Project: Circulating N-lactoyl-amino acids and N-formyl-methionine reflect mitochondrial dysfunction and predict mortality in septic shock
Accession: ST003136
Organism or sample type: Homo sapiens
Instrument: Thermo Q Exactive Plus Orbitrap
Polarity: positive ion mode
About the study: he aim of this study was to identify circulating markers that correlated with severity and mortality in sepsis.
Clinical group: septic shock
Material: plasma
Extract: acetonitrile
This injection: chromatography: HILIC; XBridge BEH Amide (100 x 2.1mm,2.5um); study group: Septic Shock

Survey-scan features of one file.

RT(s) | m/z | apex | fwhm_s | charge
287 | 93.761 | 9.2e4 | 5 | -
287 | 205.086 | 7.2e4 | 6 | -
288 | 246.095 | 6.6e5 | 6 | 1
288 | 241.079 | 5.2e5 | 5 | -
288 | 286.128 | 3.2e5 | 7 | -
288 | 224.112 | 2.9e5 | 6 | -
288 | 168.063 | 2.2e5 | 6 | -
288 | 219.097 | 2.1e5 | 6 | -
288 | 313.143 | 1.8e5 | 215 | 1
288 | 107.049 | 1.3e5 | 6 | -
288 | 134.060 | 1.2e5 | 6 | -
288 | 348.068 | 1.1e5 | 6 | -
288 | 137.060 | 9.6e4 | 5 | -
288 | 111.044 | 6.4e4 | 5 | -
288 | 337.176 | 6.3e4 | 8 | -
288 | 112.076 | 4.6e4 | 10 | -
289 | 122.081 | 6.4e5 | 12 | -
289 | 246.108 | 6.0e5 | 6 | -
289 | 119.084 | 3.5e5 | 8 | -
289 | 332.189 | 3.0e5 | 7 | -
289 | 411.049 | 2.8e5 | 5 | -
289 | 509.176 | 1.9e5 | 5 | -
289 | 226.045 | 1.8e5 | 7 | -
289 | 347.095 | 1.8e5 | 6 | -
289 | 90.091 | 1.5e5 | 16 | -
289 | 159.113 | 1.5e5 | 11 | -
289 | 408.074 | 1.3e5 | 5 | -
289 | 269.161 | 9.7e4 | 6 | -
289 | 765.333 | 8.3e4 | 8 | -
289 | 344.158 | 8.0e4 | 7 | -
289 | 187.108 | 7.9e4 | 11 | -
289 | 189.019 | 7.4e4 | 5 | -
289 | 349.073 | 7.0e4 | 5 | -
289 | 386.253 | 4.9e4 | 5 | -
290 | 374.253 | 7.1e5 | 7 | 1
290 | 350.084 | 5.6e5 | 6 | 1
290 | 180.088 | 2.8e5 | 7 | -
290 | 213.084 | 1.8e5 | 7 | -
290 | 366.058 | 1.8e5 | 7 | -
290 | 391.101 | 1.7e5 | 6 | -
290 | 328.102 | 1.5e5 | 8 | -
290 | 201.984 | 1.3e5 | 12 | -
290 | 386.155 | 1.1e5 | 6 | -
290 | 228.010 | 1.0e5 | 8 | -
290 | 276.180 | 1.0e5 | 6 | -
290 | 147.076 | 9.7e4 | 11 | -
290 | 110.060 | 7.7e4 | 13 | -
290 | 407.075 | 6.6e4 | 5 | -
290 | 307.026 | 5.9e4 | 7 | -
290 | 170.092 | 5.3e4 | 11 | -
290 | 139.050 | 4.6e4 | 11 | -
292 | 119.016 | 7.9e5 | 8 | 1
292 | 145.133 | 6.4e5 | 5 | -
292 | 445.181 | 4.8e5 | 6 | 1
292 | 80.049 | 4.5e5 | 8 | -
292 | 152.071 | 3.8e5 | 8 | -
292 | 295.151 | 3.5e5 | 8 | 1
292 | 345.129 | 3.5e5 | 8 | 1
292 | 169.058 | 1.8e5 | 6 | -
292 | 136.043 | 1.7e5 | 7 | -
292 | 563.169 | 1.6e5 | 7 | -
292 | 175.071 | 1.5e5 | 8 | -
292 | 191.103 | 1.2e5 | 7 | -
292 | 212.089 | 1.0e5 | 7 | -
292 | 103.087 | 8.7e4 | 7 | -
292 | 74.024 | 7.6e4 | 5 | -
293 | 158.067 | 7.6e5 | 11 | -
293 | 244.079 | 5.7e5 | 8 | 1
293 | 171.076 | 4.9e5 | 7 | -
293 | 390.248 | 3.2e5 | 5 | -
293 | 454.600 | 2.4e5 | 6 | 2
293 | 222.079 | 2.4e5 | 6 | -
293 | 162.050 | 2.3e5 | 8 | -
293 | 315.105 | 1.9e5 | 6 | -
293 | 157.097 | 1.9e5 | 7 | -
293 | 155.081 | 1.7e5 | 7 | -
293 | 172.097 | 1.5e5 | 6 | -
293 | 273.169 | 1.1e5 | 8 | -
293 | 98.071 | 1.0e5 | 16 | -
293 | 330.173 | 9.5e4 | 6 | -
293 | 260.053 | 8.8e4 | 8 | -
293 | 98.035 | 8.7e4 | 10 | -
293 | 73.078 | 8.0e4 | 7 | -
293 | 260.160 | 7.7e4 | 6 | -
293 | 115.061 | 7.5e4 | 10 | -
293 | 96.081 | 4.9e4 | 6 | -
293 | 122.060 | 4.6e4 | 13 | -
293 | 176.092 | 4.6e4 | 6 | -
293 | 209.073 | 4.4e4 | 6 | -
294 | 309.138 | 9.1e5 | 7 | 1
294 | 228.098 | 7.2e5 | 6 | -
294 | 148.004 | 5.9e5 | 7 | -
294 | 520.217 | 5.6e5 | 7 | 1
294 | 169.986 | 5.5e5 | 10 | -
294 | 259.086 | 5.1e5 | 7 | -
294 | 188.074 | 4.4e5 | 7 | 1
294 | 968.883 | 4.1e5 | 6 | 1
294 | 212.103 | 3.8e5 | 6 | -
294 | 158.081 | 2.7e5 | 6 | -
294 | 130.050 | 2.6e5 | 7 | -
294 | 122.071 | 2.1e5 | 6 | -
294 | 990.866 | 1.9e5 | 7 | -
294 | 243.101 | 1.8e5 | 5 | -
294 | 196.072 | 1.6e5 | 5 | -
294 | 120.102 | 1.2e5 | 6 | -
294 | 978.947 | 9.5e4 | 5 | -
294 | 187.071 | 9.4e4 | 5 | -
294 | 198.074 | 8.5e4 | 6 | -
294 | 208.064 | 8.0e4 | 5 | -
294 | 477.213 | 7.5e4 | 12 | -
294 | 174.014 | 6.6e4 | 5 | -
294 | 337.142 | 5.8e4 | 10 | -
294 | 806.568 | 5.5e4 | 11 | -
294 | 654.227 | 5.4e4 | 12 | -
294 | 283.122 | 5.2e4 | 11 | -
294 | 87.055 | 5.1e4 | 13 | -
294 | 861.842 | 5.0e4 | 13 | -
295 | 372.238 | 6.4e5 | 6 | 1
295 | 128.107 | 5.5e5 | 7 | -
295 | 114.091 | 4.3e5 | 6 | -
295 | 316.136 | 3.2e5 | 8 | -
295 | 294.154 | 2.9e5 | 8 | -
295 | 946.901 | 2.4e5 | 6 | -
295 | 473.170 | 2.0e5 | 6 | -
295 | 322.157 | 1.9e5 | 8 | -
295 | 93.211 | 1.0e5 | 5 | -
295 | 293.136 | 8.1e4 | 6 | -
295 | 108.011 | 7.4e4 | 5 | -
295 | 167.048 | 6.6e4 | 5 | -
295 | 132.065 | 6.4e4 | 10 | -
295 | 146.131 | 5.8e4 | 6 | -
296 | 144.102 | 7.7e5 | 9 | -
296 | 652.338 | 2.1e5 | 6 | 1
296 | 125.071 | 2.1e5 | 16 | -
296 | 95.024 | 1.6e5 | 6 | -
296 | 113.035 | 1.6e5 | 5 | -
296 | 154.047 | 1.5e5 | 5 | -
296 | 300.174 | 1.5e5 | 6 | -
296 | 542.148 | 1.1e5 | 16 | -
296 | 197.053 | 9.6e4 | 7 | -
296 | 903.825 | 5.7e4 | 6 | -
296 | 135.080 | 4.4e4 | 11 | -
298 | 418.279 | 3.1e5 | 7 | -
298 | 104.992 | 2.3e5 | 12 | -
298 | 901.827 | 1.7e5 | 6 | -
298 | 128.953 | 1.2e5 | 5 | -
298 | 76.076 | 9.1e4 | 9 | -
299 | 410.257 | 9.6e5 | 5 | -
299 | 608.312 | 9.2e5 | 5 | 1
299 | 321.202 | 4.0e5 | 6 | -
299 | 196.023 | 2.1e5 | 15 | -
299 | 586.358 | 2.0e5 | 6 | -
299 | 950.966 | 1.7e5 | 6 | -
299 | 208.139 | 1.6e5 | 9 | -
299 | 357.278 | 1.4e5 | 5 | -
299 | 201.073 | 8.6e4 | 5 | -
300 | 145.049 | 8.8e5 | 7 | -
300 | 116.065 | 8.2e5 | 8 | -
300 | 508.149 | 7.2e5 | 7 | 1
300 | 174.050 | 5.5e5 | 5 | -
300 | 859.842 | 4.3e5 | 13 | 1
300 | 152.068 | 3.9e5 | 5 | -
300 | 936.950 | 3.7e5 | 5 | -
300 | 100.112 | 2.8e5 | 11 | -
300 | 242.079 | 2.6e5 | 6 | -
300 | 230.152 | 1.5e5 | 6 | -
300 | 266.102 | 1.5e5 | 10 | -
300 | 958.931 | 1.4e5 | 5 | -
300 | 370.222 | 1.2e5 | 9 | -
300 | 72.044 | 6.4e4 | 21 | -
301 | 265.111 | 8.6e5 | 11 | -
301 | 95.060 | 7.7e5 | 7 | -
301 | 167.031 | 7.3e5 | 7 | -
301 | 246.094 | 6.2e5 | 6 | -
301 | 251.136 | 5.6e5 | 5 | -
301 | 130.081 | 3.6e5 | 8 | -
301 | 252.115 | 3.0e5 | 5 | -
301 | 552.113 | 3.0e5 | 5 | -
301 | 564.286 | 2.9e5 | 5 | -
301 | 212.092 | 2.4e5 | 9 | -
301 | 131.082 | 2.0e5 | 9 | -
301 | 525.175 | 1.8e5 | 6 | -
301 | 184.058 | 1.7e5 | 5 | -
301 | 259.079 | 1.2e5 | 8 | -
301 | 130.038 | 7.0e4 | 5 | -
301 | 102.066 | 6.8e4 | 9 | -
302 | 204.030 | 6.4e5 | 7 | -
302 | 195.074 | 5.8e5 | 5 | -
302 | 184.094 | 4.2e5 | 5 | -
302 | 269.136 | 3.3e5 | 6 | -
302 | 917.906 | 2.4e5 | 9 | -
302 | 203.040 | 2.1e5 | 14 | -
302 | 156.042 | 1.8e5 | 6 | -
302 | 94.065 | 7.0e4 | 9 | -
302 | 386.124 | 6.6e4 | 9 | -
304 | 267.120 | 1.0e6 | 6 | -
304 | 219.026 | 9.5e5 | 17 | -
304 | 255.095 | 8.2e5 | 5 | -
304 | 227.064 | 7.7e5 | 6 | -
304 | 503.114 | 6.9e5 | 7 | 1
